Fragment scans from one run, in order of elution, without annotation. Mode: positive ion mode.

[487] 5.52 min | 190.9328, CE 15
[187.002, 53 | 186.164, 33 | 171.112, 34 | 165.071, 64 | 151.050, 100 | 146.820, 47 | 138.066, 72 | 131.085, 48 | 123.076, 44 | 115.056, 33]

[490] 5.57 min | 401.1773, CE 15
[292.008, 71 | 232.848, 53 | 215.833, 61 | 211.054, 64 | 170.085, 100 | 159.999, 89 | 145.092, 67 | 140.987, 61 | 138.016, 67 | 115.055, 74]

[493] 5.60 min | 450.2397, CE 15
[450.240, 100 | 426.387, 2 | 307.795, 2 | 275.161, 6 | 275.149, 3 | 274.140, 3 | 259.107, 2 | 219.008, 3 | 166.088, 3 | 121.066, 2]

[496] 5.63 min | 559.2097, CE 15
[557.039, 89 | 503.175, 100 | 482.725, 97 | 425.093, 100 | 413.137, 92 | 407.940, 95 | 383.138, 86 | 333.273, 89 | 305.987, 100 | 271.078, 89]

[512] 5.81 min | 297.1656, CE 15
[267.056, 80 | 165.056, 68 | 155.084, 93 | 142.009, 74 | 137.095, 64 | 136.047, 64 | 132.905, 80 | 129.070, 59 | 109.101, 77 | 105.072, 100]

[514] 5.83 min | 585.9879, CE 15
[565.594, 47 | 429.167, 55 | 420.717, 60 | 413.011, 52 | 410.127, 59 | 395.217, 54 | 337.033, 47 | 301.055, 100 | 230.131, 67 | 197.930, 59]

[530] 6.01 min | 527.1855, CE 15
[527.183, 100 | 517.384, 2 | 478.191, 2 | 353.230, 4 | 352.161, 5 | 352.152, 6 | 351.211, 6 | 351.155, 44 | 273.084, 2 | 232.008, 2]

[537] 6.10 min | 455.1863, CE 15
[455.188, 11 | 283.004, 4 | 281.113, 5 | 280.194, 4 | 280.159, 20 | 279.192, 15 | 279.156, 100]

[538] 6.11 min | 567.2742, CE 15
[567.267, 44 | 392.240, 28 | 391.234, 63 | 390.233, 100 | 390.220, 31 | 389.227, 55 | 372.134, 24 | 360.077, 44 | 359.069, 28 | 166.060, 21]

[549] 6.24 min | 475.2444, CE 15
[475.239, 84 | 303.154, 100 | 302.168, 46 | 300.147, 33 | 299.161, 34 | 299.133, 35 | 283.096, 32 | 219.069, 43 | 175.035, 57 | 167.039, 36]

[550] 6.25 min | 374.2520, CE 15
[359.072, 65 | 280.180, 68 | 213.164, 100 | 190.003, 56 | 172.094, 61 | 171.117, 65 | 149.095, 57 | 136.072, 58 | 117.071, 79 | 107.010, 62]

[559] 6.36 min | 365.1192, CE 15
[288.161, 27 | 204.072, 8 | 203.070, 100 | 199.022, 19 | 181.010, 9 | 175.078, 15 | 171.043, 11 | 143.050, 7 | 137.059, 14 | 115.054, 18]

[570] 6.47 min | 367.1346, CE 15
[367.136, 48 | 344.987, 15 | 325.160, 12 | 317.897, 23 | 203.068, 13 | 199.021, 100 | 144.084, 11 | 131.991, 16 | 129.069, 26 | 105.068, 14]

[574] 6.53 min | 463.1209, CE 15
[447.232, 79 | 412.281, 59 | 337.251, 89 | 319.241, 78 | 287.124, 54 | 209.131, 100 | 203.073, 51 | 199.145, 41 | 176.070, 87 | 147.116, 58]

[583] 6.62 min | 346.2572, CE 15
[346.258, 100 | 316.153, 12 | 207.112, 6 | 196.071, 6 | 178.189, 6 | 167.141, 7 | 154.125, 6 | 149.130, 8 | 144.102, 10 | 122.105, 7]

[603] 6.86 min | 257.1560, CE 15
[245.084, 75 | 211.079, 56 | 170.071, 60 | 163.147, 77 | 161.131, 77 | 137.080, 51 | 135.117, 100 | 119.087, 100 | 105.072, 87 | 105.068, 59]

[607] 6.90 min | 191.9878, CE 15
[190.072, 79 | 189.068, 35 | 179.820, 31 | 174.026, 31 | 165.071, 37 | 155.961, 34 | 151.074, 41 | 118.068, 39 | 111.000, 100 | 110.904, 33]

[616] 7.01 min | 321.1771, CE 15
[264.106, 47 | 252.188, 56 | 186.012, 48 | 181.099, 54 | 161.097, 55 | 159.043, 55 | 150.984, 43 | 141.070, 55 | 135.982, 52 | 131.087, 100]

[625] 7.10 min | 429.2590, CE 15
[429.258, 100 | 415.318, 2 | 339.152, 1 | 255.207, 3 | 210.124, 1 | 210.119, 2 | 206.144, 1 | 161.132, 2 | 155.084, 1 | 145.101, 2]

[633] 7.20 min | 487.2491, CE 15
[409.133, 100 | 365.144, 8 | 329.175, 23 | 315.192, 8 | 311.172, 7 | 311.162, 15 | 239.008, 11 | 201.130, 7 | 181.016, 7 | 143.086, 8]

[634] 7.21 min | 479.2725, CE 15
[347.230, 79 | 346.224, 57 | 331.210, 100 | 330.206, 76 | 303.234, 62 | 303.191, 70 | 289.145, 60 | 202.050, 58 | 123.055, 81 | 118.063, 77]

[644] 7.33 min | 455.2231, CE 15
[439.147, 66 | 321.235, 67 | 285.149, 62 | 280.234, 59 | 279.196, 69 | 279.189, 73 | 257.154, 76 | 222.191, 70 | 155.042, 100 | 119.086, 83]

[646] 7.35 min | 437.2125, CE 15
[437.213, 71 | 261.171, 55 | 261.146, 100 | 247.036, 53 | 237.148, 63 | 177.127, 50 | 163.005, 54 | 136.993, 54 | 126.063, 63 | 107.082, 66]

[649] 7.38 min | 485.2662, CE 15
[445.223, 100 | 428.188, 49 | 365.141, 73 | 331.087, 58 | 311.197, 57 | 307.810, 52 | 169.102, 59 | 163.117, 99 | 162.112, 59 | 123.119, 51]

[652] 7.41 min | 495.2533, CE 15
[356.007, 19 | 323.157, 100 | 321.215, 24 | 320.189, 19 | 320.183, 21 | 319.222, 48 | 184.067, 25 | 155.109, 21 | 149.061, 17 | 140.984, 18]

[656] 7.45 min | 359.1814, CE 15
[359.179, 60 | 340.127, 87 | 274.043, 79 | 215.182, 64 | 191.833, 64 | 187.147, 60 | 163.111, 81 | 133.100, 85 | 131.085, 94 | 107.051, 100]

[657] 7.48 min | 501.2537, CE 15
[501.247, 66 | 355.175, 63 | 331.994, 51 | 329.240, 67 | 210.143, 100 | 175.075, 52 | 161.130, 49 | 147.115, 65 | 147.083, 63 | 111.118, 51]

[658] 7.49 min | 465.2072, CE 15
[344.205, 74 | 329.309, 100 | 293.853, 75 | 293.211, 96 | 291.224, 81 | 208.058, 53 | 177.168, 53 | 141.015, 60 | 119.087, 61 | 105.070, 91]

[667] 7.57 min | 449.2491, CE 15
[449.249, 100 | 434.248, 3 | 433.338, 4 | 433.239, 4 | 432.242, 15 | 431.237, 48 | 414.213, 3 | 352.682, 3 | 347.143, 10 | 333.226, 3]

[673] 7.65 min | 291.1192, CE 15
[251.095, 63 | 247.030, 44 | 209.129, 81 | 187.060, 46 | 184.050, 46 | 170.101, 70 | 154.077, 100 | 151.124, 56 | 145.066, 48 | 121.102, 67]

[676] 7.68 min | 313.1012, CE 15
[298.313, 60 | 285.107, 74 | 214.185, 88 | 194.092, 60 | 181.083, 77 | 172.111, 65 | 171.117, 53 | 119.080, 86 | 107.092, 53 | 103.054, 100]

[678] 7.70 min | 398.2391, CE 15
[398.239, 100 | 388.413, 1]

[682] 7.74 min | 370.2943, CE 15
[330.244, 50 | 329.084, 100 | 287.941, 65 | 270.871, 59 | 268.077, 48 | 245.745, 63 | 243.154, 70 | 185.023, 54 | 183.084, 50 | 103.053, 54]

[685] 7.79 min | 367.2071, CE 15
[349.032, 56 | 322.184, 100 | 309.102, 59 | 242.131, 75 | 237.075, 62 | 186.043, 59 | 184.943, 66 | 183.120, 81 | 160.052, 56 | 131.048, 75]

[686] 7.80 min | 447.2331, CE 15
[447.229, 82 | 431.247, 27 | 431.233, 100 | 349.165, 21 | 348.153, 27 | 347.151, 54 | 323.232, 16 | 155.089, 18 | 135.119, 21 | 131.085, 24]

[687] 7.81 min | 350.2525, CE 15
[334.245, 86 | 237.114, 42 | 230.143, 100 | 223.126, 47 | 206.979, 80 | 203.086, 44 | 201.087, 48 | 161.060, 42 | 159.118, 55 | 144.092, 50]

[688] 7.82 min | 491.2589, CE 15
[491.258, 57 | 475.795, 24 | 475.262, 100 | 405.201, 37 | 391.168, 33 | 199.021, 23 | 184.073, 43 | 168.137, 25 | 150.969, 30 | 126.030, 59]

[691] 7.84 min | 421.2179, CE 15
[345.850, 65 | 315.118, 65 | 293.123, 76 | 281.176, 61 | 278.306, 100 | 211.028, 59 | 131.085, 59 | 127.914, 61 | 122.974, 65 | 105.070, 78]

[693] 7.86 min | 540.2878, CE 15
[503.253, 91 | 500.595, 100 | 424.032, 80 | 375.204, 87 | 338.213, 67 | 274.032, 65 | 264.034, 61 | 214.196, 83 | 206.957, 100 | 191.101, 74]

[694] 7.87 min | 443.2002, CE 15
[443.201, 100 | 360.230, 8 | 347.145, 14 | 327.731, 10 | 302.863, 20 | 175.003, 10 | 118.972, 20 | 114.025, 8 | 107.130, 8 | 104.992, 16]

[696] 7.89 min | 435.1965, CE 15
[425.024, 78 | 376.954, 98 | 366.913, 68 | 364.054, 58 | 361.339, 68 | 277.891, 100 | 157.145, 77 | 155.041, 92 | 138.901, 100 | 114.877, 72]

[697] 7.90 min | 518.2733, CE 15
[518.275, 100 | 474.748, 8 | 464.305, 7 | 463.247, 6 | 448.758, 10 | 386.675, 8 | 352.946, 9 | 319.705, 5 | 274.137, 6 | 188.110, 8]

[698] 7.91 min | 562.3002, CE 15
[562.293, 100 | 422.848, 36 | 421.187, 79 | 378.173, 65 | 373.040, 51 | 372.995, 86 | 356.282, 45 | 287.164, 51 | 204.916, 52 | 156.040, 42]

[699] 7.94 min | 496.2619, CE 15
[481.265, 96 | 383.171, 82 | 342.386, 64 | 337.115, 100 | 321.235, 93 | 321.196, 89 | 294.156, 96 | 243.154, 64 | 184.074, 68 | 156.920, 54]

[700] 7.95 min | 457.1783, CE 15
[419.202, 44 | 415.718, 48 | 379.164, 39 | 343.189, 50 | 331.107, 63 | 301.151, 37 | 257.130, 57 | 222.079, 100 | 202.170, 50 | 184.890, 48]

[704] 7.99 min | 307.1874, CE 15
[271.221, 42 | 251.087, 45 | 250.076, 45 | 227.880, 47 | 192.874, 43 | 158.021, 74 | 141.069, 100 | 131.084, 49 | 127.073, 83 | 122.017, 41]

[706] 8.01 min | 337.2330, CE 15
[337.235, 100 | 294.153, 14 | 269.765, 14 | 267.204, 12 | 256.942, 10 | 230.994, 12 | 166.007, 17 | 122.058, 16 | 121.102, 10 | 104.064, 15]

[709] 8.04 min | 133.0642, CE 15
[124.892, 61 | 104.815, 100]

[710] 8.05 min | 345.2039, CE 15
[312.297, 52 | 301.093, 58 | 289.794, 100 | 285.143, 52 | 271.149, 60 | 242.162, 82 | 221.065, 55 | 215.106, 50 | 215.099, 64 | 105.923, 73]

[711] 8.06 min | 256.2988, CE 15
[256.303, 86 | 240.270, 100 | 193.157, 56 | 169.100, 63 | 147.108, 47 | 146.100, 66 | 144.092, 90 | 135.093, 56 | 130.121, 52 | 127.959, 51]

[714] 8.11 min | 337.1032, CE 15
[321.894, 78 | 293.896, 100 | 266.811, 80 | 222.868, 78 | 218.164, 88 | 199.843, 79 | 157.099, 96 | 145.863, 84 | 125.866, 98 | 122.136, 78]

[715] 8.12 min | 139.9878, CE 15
[134.254, 100]

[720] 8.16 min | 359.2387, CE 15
[359.239, 100 | 342.800, 1 | 341.734, 1 | 334.319, 1 | 325.858, 1 | 288.245, 1 | 277.176, 1 | 204.916, 1 | 192.163, 1 | 140.854, 1]

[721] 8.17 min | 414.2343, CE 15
[414.236, 100 | 396.230, 33 | 393.391, 19 | 355.092, 49 | 331.843, 19 | 301.143, 30 | 246.855, 27 | 231.868, 25 | 218.126, 28 | 134.966, 19]

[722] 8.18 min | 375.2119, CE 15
[375.216, 38 | 358.839, 65 | 332.348, 35 | 303.138, 51 | 275.006, 36 | 249.257, 100 | 240.136, 42 | 238.872, 51 | 146.986, 40 | 123.028, 51]

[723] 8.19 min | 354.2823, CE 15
[343.317, 73 | 323.161, 55 | 286.024, 48 | 281.722, 52 | 225.071, 65 | 201.088, 88 | 182.080, 100 | 178.965, 48 | 175.110, 95 | 125.021, 45]

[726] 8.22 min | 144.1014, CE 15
[144.105, 74 | 138.125, 54 | 129.894, 67 | 129.829, 38 | 127.941, 71 | 123.845, 36 | 111.024, 82 | 105.088, 100]

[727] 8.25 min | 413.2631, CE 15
[371.161, 25 | 354.121, 100 | 332.201, 32 | 300.877, 28 | 266.009, 25 | 252.174, 24 | 239.177, 35 | 237.203, 45 | 225.039, 27 | 125.043, 25]

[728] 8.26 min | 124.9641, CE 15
[100.205, 100]

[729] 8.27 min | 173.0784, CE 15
[147.090, 52 | 143.082, 41 | 143.071, 33 | 134.004, 50 | 133.064, 78 | 119.046, 80 | 118.065, 65 | 105.068, 100]

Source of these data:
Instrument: Waters SYNAPT G2-S
